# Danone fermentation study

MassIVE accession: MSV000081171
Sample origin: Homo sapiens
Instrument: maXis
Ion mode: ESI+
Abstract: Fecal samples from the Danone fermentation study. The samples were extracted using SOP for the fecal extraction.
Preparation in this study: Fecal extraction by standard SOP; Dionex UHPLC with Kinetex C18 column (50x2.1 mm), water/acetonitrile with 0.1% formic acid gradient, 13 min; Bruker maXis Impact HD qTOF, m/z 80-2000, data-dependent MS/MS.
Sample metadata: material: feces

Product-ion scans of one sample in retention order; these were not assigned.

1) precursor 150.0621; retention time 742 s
strong (>30%): 105.0333 150.0607
medium (5-30%): 77.0370 91.0542 97.0544 121.9629 127.9919 128.0207
weak (<5%): 90.9028 90.9782 122.0222 133.0043

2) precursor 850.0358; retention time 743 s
strong (>30%): 808.0018
medium (5-30%): 523.9583 543.9688 675.9858 693.9834 809.0068
weak (<5%): 163.0816 175.9910 245.9392 276.1415 319.9336 321.9264 411.9375 439.9970 563.9504 599.3530 789.9615 807.8557

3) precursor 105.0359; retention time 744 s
strong (>30%): 105.0343
medium (5-30%): 77.0395 95.0474 97.0087 99.0060

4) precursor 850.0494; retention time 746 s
strong (>30%): 807.9959 850.0468
medium (5-30%): 248.9175 359.9349 543.9564 675.9803 808.9977
weak (<5%): 83.0192 159.8723 238.9635 245.9382 317.9418 431.9420 451.9531 583.9980 807.8077 808.9238 809.9660

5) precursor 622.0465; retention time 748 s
strong (>30%): 143.1129 149.0701 163.0857 199.9971 245.9329 287.9446 297.0884 331.9105 337.1029 368.0551 405.7533 434.9878 493.7069 502.9451 505.0919 541.0095 555.0610 583.4985

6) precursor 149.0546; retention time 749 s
strong (>30%): 105.0333
medium (5-30%): 96.0514 106.9730 126.9719
weak (<5%): 90.9033 97.9652 132.0044 132.1007

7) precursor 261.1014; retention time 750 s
strong (>30%): 100.0474 106.0317 151.0953 176.8913 178.9965 182.9510 196.9205 211.9411 214.9202 215.0196 215.9293 218.0683 222.9807 238.0083 243.0277 247.2230 254.9558 258.9081

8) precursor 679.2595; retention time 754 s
strong (>30%): 365.1367 366.1372
medium (5-30%): 337.1040 338.1072 597.9430
weak (<5%): 140.0655 149.0619 163.0784 223.0690 231.9438 339.2319 365.0768 367.1422 469.8152 578.8693 615.8552 638.0309 645.5334

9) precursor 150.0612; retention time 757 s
strong (>30%): 105.0348 106.0356 150.0638
medium (5-30%): 77.0400 96.0577 108.9139 110.0133 121.9673 122.0968 128.0195 140.9387 140.9564 144.9803
weak (<5%): 146.0306

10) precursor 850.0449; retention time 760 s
strong (>30%): 807.9999 850.0465
medium (5-30%): 245.9387 319.9333 451.9533 655.9768 675.9758 809.0054
weak (<5%): 243.9438 248.9148 359.0247 359.9473 431.9533 471.9668 523.9478 693.9955 807.8456 809.9852

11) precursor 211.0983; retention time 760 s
strong (>30%): 105.0327 149.0595
medium (5-30%): 84.9580 150.0640 170.9111 180.9128
weak (<5%): 74.9334 77.0406 89.0594 116.0321 118.9204 124.9451 149.0971 168.9681 175.9177 188.9221 195.1221 204.9704

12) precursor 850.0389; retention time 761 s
strong (>30%): 807.9951 850.0508
medium (5-30%): 227.9260 245.9361 655.9803 675.9794 808.1524 809.0027 830.5020
weak (<5%): 133.9809 212.9233 247.9347 248.9263 353.8637 451.9484 453.8989 655.3656 810.0056

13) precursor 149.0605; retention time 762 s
strong (>30%): 149.0595
medium (5-30%): 105.0322
weak (<5%): 77.0383 86.9173 100.0659 106.0389 122.0121 124.0276 126.9611 132.0034

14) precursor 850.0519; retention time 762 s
strong (>30%): 807.9976 850.0496
medium (5-30%): 337.1118 431.9394 449.1590 471.9674 632.5085 675.9782 807.8400 809.0034
weak (<5%): 185.9415 233.0730 521.1788 693.9944 695.9811 726.8051 807.8846 808.8663

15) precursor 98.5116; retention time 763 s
strong (>30%): 87.0051 96.0098
medium (5-30%): 79.0000 97.0091

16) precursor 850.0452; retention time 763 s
strong (>30%): 808.0029 850.0458
medium (5-30%): 543.9570 675.9833 807.9103 809.0067
weak (<5%): 167.9345 175.9914 245.9367 431.9460 467.3737 510.9849 523.9575 672.3511 683.2908 731.0471 806.9423 807.2033

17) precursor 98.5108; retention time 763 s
strong (>30%): 86.0032 87.0043 96.0105

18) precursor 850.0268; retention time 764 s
strong (>30%): 808.0021
medium (5-30%): 183.9636 248.9284 655.9789 675.9806 695.9993 809.0089
weak (<5%): 245.9345 271.9330 361.0383 408.7927 451.9541 543.9623 579.5359 682.7495 727.8956 735.5523 757.8333

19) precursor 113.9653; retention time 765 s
strong (>30%): 90.9484 113.9639
medium (5-30%): 100.9431 108.9584
weak (<5%): 95.0138

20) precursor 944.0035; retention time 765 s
strong (>30%): 944.0002
medium (5-30%): 333.9067 405.0210 408.6972 443.8525 454.2169 461.3551 471.4227 475.8413 485.0999 560.6860 642.9404 657.9698 733.8201 790.7850 791.1981 823.4301 853.4528

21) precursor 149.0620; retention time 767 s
strong (>30%): 149.0595
medium (5-30%): 105.0330
weak (<5%): 91.0527 106.0602 126.0273 128.9867 131.9241 132.0034 144.9820

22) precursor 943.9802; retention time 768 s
strong (>30%): 105.0347 266.8090 379.8689 433.4911 472.9401 555.6709 557.8213 616.6195 627.3542 679.8832 700.7723 750.4807 760.7399 769.9860 797.9131 910.7491 922.0132 940.9760

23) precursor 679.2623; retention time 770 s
strong (>30%): 337.1024 365.1367
medium (5-30%): 338.1107 366.1372 367.1379
weak (<5%): 163.0769 263.0604 355.0639 420.7915 427.0003 495.9419 547.5151 570.2467 600.8461 607.6597 616.5269 624.0083 643.4291

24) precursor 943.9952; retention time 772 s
strong (>30%): 943.9934
medium (5-30%): 253.9117 280.1510 405.0075 410.8466 490.7378 529.2961 605.9556 683.4595 694.3823 777.6487 782.5761 809.7527 824.8030 860.7765 884.7359 896.1635 940.9804

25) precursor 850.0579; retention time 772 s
strong (>30%): 808.0057
medium (5-30%): 245.9334 247.9349 451.9533 655.9734 675.9770 809.0020
weak (<5%): 173.9869 177.9824 388.9806 542.1412 543.9588 563.9623 566.2563 623.2159 676.9789 693.9774 807.9078

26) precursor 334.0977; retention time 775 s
strong (>30%): 149.0589
medium (5-30%): 105.0337 150.0625
weak (<5%): 136.9742 151.0670 151.0977 183.1765 250.8748 263.9312 285.0713 295.0828 300.0271 310.1111 311.0615 315.8366 316.1217 328.8491 334.0927

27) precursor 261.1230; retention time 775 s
strong (>30%): 105.0346 108.9595 127.0054 146.9975 175.0181 219.9362

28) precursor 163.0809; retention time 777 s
strong (>30%): 105.0328
medium (5-30%): 95.0488 106.0364 117.9838 119.0836 122.9594 135.0764 139.9796 140.9782 140.9904

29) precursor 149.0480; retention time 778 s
strong (>30%): 105.0325
medium (5-30%): 77.0378 129.8710 144.9746
weak (<5%): 95.0437 106.0367

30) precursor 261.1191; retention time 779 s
strong (>30%): 93.8949 129.0087 192.0607 218.9033 237.0378 239.9509 254.9586

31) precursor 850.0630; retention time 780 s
strong (>30%): 807.9977
medium (5-30%): 175.9889 245.9342 543.9594 652.8322 675.9898 725.8268 809.0110
weak (<5%): 173.9926 236.9741 319.9374 328.9661 523.9451 544.0054 565.9621 661.8791 694.9920 695.9744
